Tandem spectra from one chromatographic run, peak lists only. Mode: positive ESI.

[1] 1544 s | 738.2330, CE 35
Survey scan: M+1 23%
368.9919 999
370.0735 864
207.1727 139
352.1052 116
208.2303 86
351.1562 70
681.1345 47
576.0861 44

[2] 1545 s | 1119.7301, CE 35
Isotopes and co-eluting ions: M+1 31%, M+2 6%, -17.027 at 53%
877.7739 999
532.1331 583
957.9594 455
854.0234 309
1044.6675 300
911.4561 298
647.5165 211
509.4483 180
1101.7599 122

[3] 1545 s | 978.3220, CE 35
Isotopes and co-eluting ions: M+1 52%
736.7303 999
369.0736 456
960.1618 98
944.8843 91
959.4266 69
586.4442 62
847.9977 48
941.0969 43

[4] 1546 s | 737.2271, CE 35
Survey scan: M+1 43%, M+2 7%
369.0363 999
207.1474 155
351.0529 145

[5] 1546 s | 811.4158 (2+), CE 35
736.6048 999
680.4418 369
737.4684 198
679.8162 181
788.1743 156
1164.5562 153
722.6525 138
1165.5490 122
666.4833 83
793.2309 81
1065.4641 71
665.8130 68
1221.5447 59
1222.5304 53
801.7632 50
794.1283 50
788.9202 50
1066.5105 41

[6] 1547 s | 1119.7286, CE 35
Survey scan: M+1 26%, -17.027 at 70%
1089.8162 999
1087.0952 644
551.6675 199
987.3638 159
752.4097 126
895.3247 117
1021.8519 115
1101.4172 109
957.3177 99
910.9606 80
729.5128 59
813.7938 44

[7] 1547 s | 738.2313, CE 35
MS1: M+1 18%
369.1066 999
370.2050 809
351.0554 190
207.1407 153
352.0129 143
681.2613 79
720.0718 74
678.8116 73
208.2338 69
576.1672 48
725.4424 46
702.3780 44

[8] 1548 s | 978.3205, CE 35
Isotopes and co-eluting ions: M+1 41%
736.8449 999
369.0760 378
958.2805 118
333.0358 117
822.4177 117
351.0438 85
913.0683 81
900.4885 78
849.0478 76
816.4029 66
561.6053 51

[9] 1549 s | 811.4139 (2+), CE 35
736.6558 999
680.1242 484
737.5480 309
1165.5028 140
681.0041 127
722.8062 126
788.6561 124
1164.4436 93
666.6082 81
787.9981 72
793.2720 70
1222.6016 67
801.8809 67
794.1104 64
1065.5835 58
1166.5615 58
728.1094 56
1066.6418 52

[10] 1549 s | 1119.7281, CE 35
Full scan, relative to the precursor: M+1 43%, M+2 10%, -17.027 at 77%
1087.7025 999
903.9663 558
724.5403 351
1059.5730 335
1101.2992 300
628.5053 243
957.6838 193
544.9388 183
941.6417 162
732.3419 133
535.2966 123
1047.5841 93

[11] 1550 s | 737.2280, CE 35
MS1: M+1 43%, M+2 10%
369.1226 999
207.1196 121
351.0305 99

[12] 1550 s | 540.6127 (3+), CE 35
522.2958 999
455.1935 778
736.3887 497
745.3603 429
379.5954 232
497.8683 231
523.1517 229
444.4117 194
372.0618 162
281.4119 161
347.0550 156
489.9823 155
583.7120 153
518.8187 147
314.2982 131
419.6373 125
377.7114 124
483.9701 121

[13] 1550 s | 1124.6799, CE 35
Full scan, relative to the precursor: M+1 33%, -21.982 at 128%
1066.6653 999
1065.6479 799
1106.6083 256
1105.6488 200
994.5614 66
995.5894 63

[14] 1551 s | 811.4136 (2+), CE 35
736.5886 999
680.5214 321
679.8331 273
788.1522 183
1164.5359 157
737.4333 156
1165.5817 117
793.1360 105
1065.5707 83
723.1202 82
666.4952 68
665.7830 63
801.8516 60
1221.6443 59
722.4062 59
994.4561 46
794.0189 42
1066.5500 40

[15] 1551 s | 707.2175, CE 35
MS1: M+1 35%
369.1573 999
339.0587 657
207.0818 313
351.0363 127
321.0675 83

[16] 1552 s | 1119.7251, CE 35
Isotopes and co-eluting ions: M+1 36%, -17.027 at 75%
1095.0101 999
1055.3992 355
751.3901 127
788.6265 71
971.4142 44

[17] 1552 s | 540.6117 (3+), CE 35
455.2514 999
719.1087 215
522.4080 200
523.2267 155
452.3802 137
407.8831 136
584.1035 132
497.2554 118
506.6511 116
231.3334 99
476.1838 95
379.0967 91
735.6958 91
310.0700 84
259.2184 78
326.9756 77
453.1443 77
401.5130 73

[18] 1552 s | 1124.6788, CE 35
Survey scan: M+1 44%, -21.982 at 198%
1066.6519 999
1065.6436 742
1106.6313 260
1105.6294 172
995.6925 71
994.5735 51
1096.7019 44

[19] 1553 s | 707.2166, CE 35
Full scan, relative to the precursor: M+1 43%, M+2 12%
369.0425 999
339.0694 549
207.1673 294
351.0516 120
321.0691 88

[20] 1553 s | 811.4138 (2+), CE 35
736.6447 999
680.1215 507
737.4558 225
788.4187 178
1165.5295 137
1164.5859 135
681.0344 126
722.6617 110
666.1791 109
1065.4871 78
793.6346 74
1066.5048 67
727.7409 51
801.7454 48
1221.6724 45
1166.6384 44
1222.6304 42

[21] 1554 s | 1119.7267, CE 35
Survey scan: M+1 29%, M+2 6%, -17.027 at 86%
1069.3057 999
1101.9846 907
1078.1953 549
1038.9001 445
876.0027 390
609.0332 382
752.2392 325
775.6364 238

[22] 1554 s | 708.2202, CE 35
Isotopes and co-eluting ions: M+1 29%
369.0239 999
370.1120 965
339.0343 578
595.4643 495
207.1322 465
339.9933 418
351.1174 156
208.1086 113
352.1528 107
596.4832 78
690.0677 66
322.2209 64
320.9767 54
559.3598 47
545.2307 46

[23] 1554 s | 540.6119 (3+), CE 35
455.0517 999
522.1846 581
491.4914 423
254.1798 182
293.3743 173
202.1927 159
361.1424 158
509.8231 158
808.7396 154
379.1526 121
497.1586 110
393.4005 80
316.2735 68
1064.6943 65
493.8148 50

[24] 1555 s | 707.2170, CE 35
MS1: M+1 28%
369.0471 999
339.0632 585
207.1081 314
351.0433 117
321.0172 70
595.5521 50

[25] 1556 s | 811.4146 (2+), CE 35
736.6434 999
680.4659 374
737.4576 256
679.8615 227
788.2602 211
722.7723 172
1164.5610 144
666.1906 143
1165.6083 133
1221.5516 68
1065.4585 67
1066.5236 63
793.9658 60
801.7509 58
789.1411 55
1222.6226 54
793.1177 54
1166.5322 48

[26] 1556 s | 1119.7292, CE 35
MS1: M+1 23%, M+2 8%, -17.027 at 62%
1029.0748 999
1008.3442 770
912.9445 562
957.6689 530
648.8036 469
749.3868 453
895.2568 430
1031.5643 334
990.0837 332
1089.9465 234
956.9530 141
863.9948 118

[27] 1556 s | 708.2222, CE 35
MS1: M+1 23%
369.0600 999
370.1841 899
340.1400 769
339.0496 640
595.5223 536
207.0415 440
208.1661 274
351.1772 190
352.2020 116
609.3990 79
321.1619 79
583.8903 73
322.2000 70
522.4293 58
690.3076 56
545.7155 56
678.2707 55
596.4830 54

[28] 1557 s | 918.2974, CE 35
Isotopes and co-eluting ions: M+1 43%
754.6646 999
785.1415 892
623.5198 797
843.5506 730
562.3682 706
704.4075 694
594.2619 625
708.0867 611
589.4755 529
707.2106 516
793.6136 425
755.3561 367
607.4455 356
881.1214 336
813.7864 253
825.3108 169
795.8180 164
640.2925 106

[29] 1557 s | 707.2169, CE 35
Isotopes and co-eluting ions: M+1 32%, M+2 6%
369.1137 999
339.1035 638
207.1274 348
351.1133 120
595.5245 89
321.0823 45

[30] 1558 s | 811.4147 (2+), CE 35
736.5872 999
680.5047 282
679.7955 258
788.1555 162
1164.5083 157
722.6534 133
737.3997 132
666.0942 105
1165.5559 94
1065.5394 66
793.1501 62
1221.5664 52
1222.6006 50
1066.5326 48

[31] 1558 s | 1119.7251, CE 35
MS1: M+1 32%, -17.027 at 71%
721.6627 999
876.1724 743
1057.4049 617
1070.3475 603
925.5768 498
794.3239 379
591.6688 336
736.7673 290
989.8878 248
1079.6804 240
997.4377 221
897.6589 187
895.4988 179
751.3839 176
1102.8058 167
1089.1046 116

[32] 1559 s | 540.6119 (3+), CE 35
736.2717 999
522.2114 872
523.3459 690
531.7724 446
378.0582 376
497.3968 318
331.4677 265
401.3534 240
409.1269 240
483.0610 222
327.2448 207
393.6798 188
392.2645 171
555.2057 150
471.3062 140
478.2795 134
556.3244 113
622.3604 86

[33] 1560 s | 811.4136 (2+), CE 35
736.6171 999
680.0623 500
737.4492 162
788.1318 160
1164.5527 154
1165.5173 119
722.5967 109
680.9865 83
793.1497 83
1065.4824 78
666.5859 75
1221.5948 66
665.8489 61
801.6521 59
794.0654 44
1222.6294 43
788.9982 42

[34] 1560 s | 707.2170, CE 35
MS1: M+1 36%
369.1053 999
339.1177 491
207.1149 299
351.0976 99
321.2237 85
595.5895 75

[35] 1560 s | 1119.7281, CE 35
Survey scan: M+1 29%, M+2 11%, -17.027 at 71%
1086.7781 999
894.0223 279
780.3148 265
976.0868 257
901.5480 216
957.4456 179
1041.1687 129
816.0221 110
664.5260 84
992.0901 59

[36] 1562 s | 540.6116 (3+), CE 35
522.7559 999
426.8481 464
309.9951 402
727.4242 386
681.2279 380
497.1177 322
358.1862 281
375.9067 265
456.0370 240
393.3910 230
523.3924 226
485.3209 194
327.1441 154
461.9285 149
342.9244 145
725.6612 144
353.2637 133
379.1334 133

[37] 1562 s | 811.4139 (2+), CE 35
736.5978 999
680.4869 281
679.8309 228
1164.4897 154
737.4619 139
788.6558 131
722.5865 127
666.0496 121
1165.5659 94
787.7990 79
794.0464 61
1065.5034 55
793.2444 49
1222.5560 46
801.7495 45
727.9225 44
1221.6162 44
994.4044 40

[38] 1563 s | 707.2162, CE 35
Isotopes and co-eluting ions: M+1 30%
369.0219 999
339.1326 553
207.1402 296
351.1362 138
595.5065 100
321.1774 95

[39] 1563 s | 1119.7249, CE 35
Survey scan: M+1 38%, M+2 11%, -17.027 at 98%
1102.0706 999
735.3843 515
957.3588 445
925.1115 441
1091.8845 195
656.5667 194
894.4994 146
1080.2836 96
380.3701 83

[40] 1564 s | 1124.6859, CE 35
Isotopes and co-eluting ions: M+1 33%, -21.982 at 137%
1066.5969 999
1065.6709 865
1105.7734 235
1106.6689 200
994.5742 65
995.5732 58
1038.6807 41
1096.7083 40

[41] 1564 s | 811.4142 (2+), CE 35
737.0002 999
736.3452 585
680.4772 463
788.1407 266
679.7780 254
1165.5334 200
666.1569 195
1164.5681 173
722.6168 168
1065.4661 87
1222.6000 85
793.2914 80
1066.4464 76
794.1771 75
789.1357 71
728.0682 70
723.5174 70
737.9240 66

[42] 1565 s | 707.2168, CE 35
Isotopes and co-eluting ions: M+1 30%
369.0558 999
339.1052 702
207.0755 346
351.0209 115
595.4091 84
321.0978 73
688.6972 42

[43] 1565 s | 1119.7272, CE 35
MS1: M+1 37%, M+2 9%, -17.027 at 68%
1097.0901 999
1091.5549 678
1021.0308 657
957.2136 612
1065.7152 553
978.8563 541
666.4066 390
944.3710 159
763.3793 154
807.6387 154
777.9949 135
939.2742 97
1003.4381 53

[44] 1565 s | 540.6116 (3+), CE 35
408.4742 999
439.6804 662
736.3461 617
378.1148 456
442.2923 396
576.9777 366
375.9128 280
310.0831 248
522.0599 247
237.0233 246
415.4764 239
350.3644 217
811.2214 208
497.0270 189
419.3089 168
407.0759 146
311.1505 124
404.8232 123

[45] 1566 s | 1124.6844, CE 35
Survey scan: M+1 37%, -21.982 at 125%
1066.6449 999
1065.7078 765
1106.6344 265
1105.6738 154
995.7075 61
994.6162 55

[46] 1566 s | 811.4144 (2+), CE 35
737.0277 999
680.1121 790
736.3327 712
788.1423 275
722.7057 212
1164.5220 191
1165.5358 167
680.9608 165
1065.4058 135
666.4559 133
793.5565 103
801.6859 98
665.7769 96
1066.4283 79
1221.5901 78
788.9317 70
727.6045 68
1222.6309 61

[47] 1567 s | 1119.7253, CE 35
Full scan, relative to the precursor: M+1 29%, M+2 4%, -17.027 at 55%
957.6088 999
810.9258 734
1075.6617 492
581.0484 345
485.2168 315
938.7124 224
800.9908 186
1061.6407 175
1001.4490 113

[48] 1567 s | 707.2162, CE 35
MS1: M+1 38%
369.0993 999
339.0751 696
207.1612 343
595.5373 182
351.1328 115
321.2264 94
688.9371 49
332.8358 48
671.0165 44

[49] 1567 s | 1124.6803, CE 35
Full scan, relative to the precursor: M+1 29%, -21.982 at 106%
1065.6714 999
1066.6353 921
1106.6230 246
1105.6772 230
994.5591 72
995.6641 68

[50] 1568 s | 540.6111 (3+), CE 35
522.2066 999
442.9410 322
679.7676 302
524.7087 297
231.0865 284
526.1288 261
355.4285 260
736.3841 240
361.0135 220
494.9390 214
479.4714 209
523.1749 206
297.0684 192
566.0443 190
496.0208 189
324.5085 185
745.3903 177
393.1793 138

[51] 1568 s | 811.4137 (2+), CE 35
737.0074 999
736.3257 563
680.4839 488
679.8520 322
788.1825 201
666.1608 181
1165.6445 175
1164.6072 173
722.6987 157
793.2540 105
1065.4546 94
801.8751 83
1222.5720 79
1221.5646 74
794.0381 73
1166.5668 72
728.0305 68
1066.4767 58

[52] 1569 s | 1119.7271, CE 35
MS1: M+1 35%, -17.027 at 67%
782.6392 999
1055.6028 846
1089.6677 673
920.9761 451
939.2280 439
1057.6780 422
954.6444 421
796.4258 365
610.6204 342
874.4702 311
578.9862 257
710.9375 220
749.6401 199
623.9058 196
895.5029 117

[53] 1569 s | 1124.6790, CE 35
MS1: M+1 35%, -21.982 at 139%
1065.7086 999
1066.6421 985
1106.6556 249
1105.6587 221
994.5472 74
995.6245 66

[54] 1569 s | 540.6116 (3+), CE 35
300.6221 999
509.5345 690
736.5584 523
313.1338 473
490.9687 333
722.1899 331
469.0338 325
808.2771 214
405.2180 190
416.2062 180
512.2266 133
480.2380 128
637.0949 118
228.0250 109
315.1856 89
471.9961 79
378.9648 74
197.2456 60

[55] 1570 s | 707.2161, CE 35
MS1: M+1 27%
369.1270 999
339.1232 562
207.2052 320
595.4755 250
351.1199 87
676.5261 68
571.4106 64
577.8458 58
609.4432 57
544.7582 56
688.7405 49
521.7038 45
321.1457 44
495.2328 43
660.6761 43

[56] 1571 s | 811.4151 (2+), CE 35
736.6148 999
680.4758 345
679.8016 245
788.2931 183
737.4550 179
1164.5508 145
666.0643 136
1165.6328 121
723.0792 83
793.5172 83
1065.5123 70
1221.5828 62
722.4227 61
801.7580 58
1222.5801 55
727.7366 40

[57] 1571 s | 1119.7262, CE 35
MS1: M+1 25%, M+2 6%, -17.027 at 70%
1072.4800 999
1021.3616 138
496.2473 138
915.2330 108
1076.2507 99
500.2007 84
1091.7169 70
895.6500 68
515.1809 59
636.1907 58

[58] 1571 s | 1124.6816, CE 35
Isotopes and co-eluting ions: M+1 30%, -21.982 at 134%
1066.6094 999
1065.6455 663
1106.6196 240
1105.6528 144
995.5690 75
994.5853 50

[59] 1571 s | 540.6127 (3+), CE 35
497.4487 999
680.3893 822
527.2313 754
464.3445 664
419.1872 539
523.0552 537
439.3968 493
479.0475 447
1193.5414 430
402.2488 338
494.9962 329
455.2642 328
434.4178 320
470.1376 283
323.2609 267
469.1605 258
310.3262 230
363.5241 230

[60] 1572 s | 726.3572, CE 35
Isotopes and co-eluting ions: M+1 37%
596.5462 999
627.3289 867
707.2630 744
628.1302 577
564.2978 542
457.3908 480
341.2643 356
719.7027 314
655.9140 284
692.5002 284
239.1323 234
488.2721 209
660.9803 176
708.4167 156
711.4437 155
428.1265 142
547.2527 136
694.2234 124

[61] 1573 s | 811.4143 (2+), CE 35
737.0291 999
736.3521 634
680.4865 444
679.8089 322
788.1059 209
1164.5557 199
722.6503 146
1165.5640 139
666.1014 134
1065.4619 104
1221.5812 91
793.7860 84
1066.4841 68
727.7042 67
1222.5575 67
789.0865 61
801.7515 61
994.4354 50

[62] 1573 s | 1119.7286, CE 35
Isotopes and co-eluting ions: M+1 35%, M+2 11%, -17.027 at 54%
1100.9222 999
759.3327 699
953.0516 613
1091.9106 523
860.8887 315
810.3290 280
926.1630 273
783.5087 260
587.3727 250
595.1360 187
1101.9219 126
1025.8438 126
768.4794 123
812.4426 101
828.3982 89

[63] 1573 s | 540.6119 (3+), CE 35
736.6541 999
327.4961 76
523.2244 70
406.6403 62
680.3387 60
499.2695 51
379.2316 51
527.3256 42

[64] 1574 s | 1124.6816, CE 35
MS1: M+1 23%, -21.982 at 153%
1066.6351 999
1065.6072 989
1106.6909 269
1105.6560 240
994.5889 77
995.6909 65

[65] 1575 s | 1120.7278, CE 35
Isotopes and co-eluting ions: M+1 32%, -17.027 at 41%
990.0271 999
1093.8208 843
1010.6646 605
964.8259 418
1084.4971 296
1102.5461 294
765.4297 291
879.6157 248
853.9189 242
1007.6781 238
1062.8806 231
629.6204 214
868.5363 211
892.2255 168
783.6329 162
749.5866 159
1015.6212 147
994.6389 117

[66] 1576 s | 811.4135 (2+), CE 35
736.5837 999
679.7713 264
680.3926 240
788.1751 162
1164.5592 145
737.5740 139
722.6463 120
1165.5325 107
665.8499 82
793.2499 79
1065.5046 78
666.5259 76
1221.5696 68
681.0067 64
794.0808 54
801.6835 51
1222.5975 46
727.7087 46

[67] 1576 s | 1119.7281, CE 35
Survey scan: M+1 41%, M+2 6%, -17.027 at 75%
1072.4989 999
1087.6481 753
971.1698 719
967.1779 364
678.4724 338
925.3115 277
1022.6650 243
908.5017 235
666.4994 160
528.2943 152
939.1805 146
947.6892 117
834.5103 90
815.8198 65

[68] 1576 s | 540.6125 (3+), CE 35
523.0036 999
327.1741 510
522.1958 429
872.1370 420
314.4117 379
309.8785 279
266.9969 225
736.4688 176
489.6572 166
407.9902 155
405.3152 122
494.8157 111
496.1226 98
406.0515 93
379.1331 83
490.5143 79
238.0801 67
259.1304 66

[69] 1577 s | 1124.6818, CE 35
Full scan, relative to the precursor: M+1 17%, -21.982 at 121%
1066.6016 999
1065.6420 648
1106.6742 240
1105.8142 193
995.6414 76
1096.7164 48
994.6282 48

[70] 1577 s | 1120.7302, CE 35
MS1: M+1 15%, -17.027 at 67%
1062.7100 999
889.9976 880
989.8468 861
1010.5461 846
990.5500 671
1007.6030 586
1088.3960 582
863.5531 493
971.9375 400
1093.4535 366
994.4540 298
778.2725 276
973.5188 259
948.1895 225
955.3000 209
912.6989 203
781.5511 202
1089.0952 197

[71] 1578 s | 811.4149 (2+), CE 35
736.6874 999
680.0538 469
737.5248 172
1165.5833 139
1164.5167 130
680.9036 127
788.6813 122
722.6957 111
787.9252 108
666.4602 93
793.3238 68
665.7911 61
1222.5566 54
1065.4570 51
1066.5012 50
1221.5929 50
794.1259 43
801.8089 42

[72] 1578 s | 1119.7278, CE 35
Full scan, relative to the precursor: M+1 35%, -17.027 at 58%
782.3113 999
1078.3152 832
815.4722 384
1089.2175 290
787.1207 240
834.5131 192
1101.7218 186
902.3986 147
957.3972 119
807.0436 63

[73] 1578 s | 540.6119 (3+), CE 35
531.9168 999
736.3560 867
618.6867 691
522.2776 486
446.2396 466
217.0615 456
523.1988 397
459.3981 340
479.2114 336
284.1378 328
309.7793 301
214.2159 284
523.9977 264
494.7594 235
421.8819 234
533.2551 210
396.3372 176
679.7746 155

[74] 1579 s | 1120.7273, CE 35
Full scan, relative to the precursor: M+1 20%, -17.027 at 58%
989.8633 999
1007.6919 373
1093.3994 347
926.6110 314
964.4601 223
651.6403 207
1077.7122 165
976.4469 160
912.2352 133
1010.5343 129
765.7090 125
559.4149 116
583.3333 112
878.2683 110
948.9321 98
927.2896 95
889.9723 92
967.1897 82

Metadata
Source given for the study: Brassica oleracea var. capitata
Mass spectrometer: LTQ-FT (Thermo Fisher Scientific)
Sample: organism: Brassica oleracea var. capitata; cultivar: Kinkei201gou; tissue: leaf
Data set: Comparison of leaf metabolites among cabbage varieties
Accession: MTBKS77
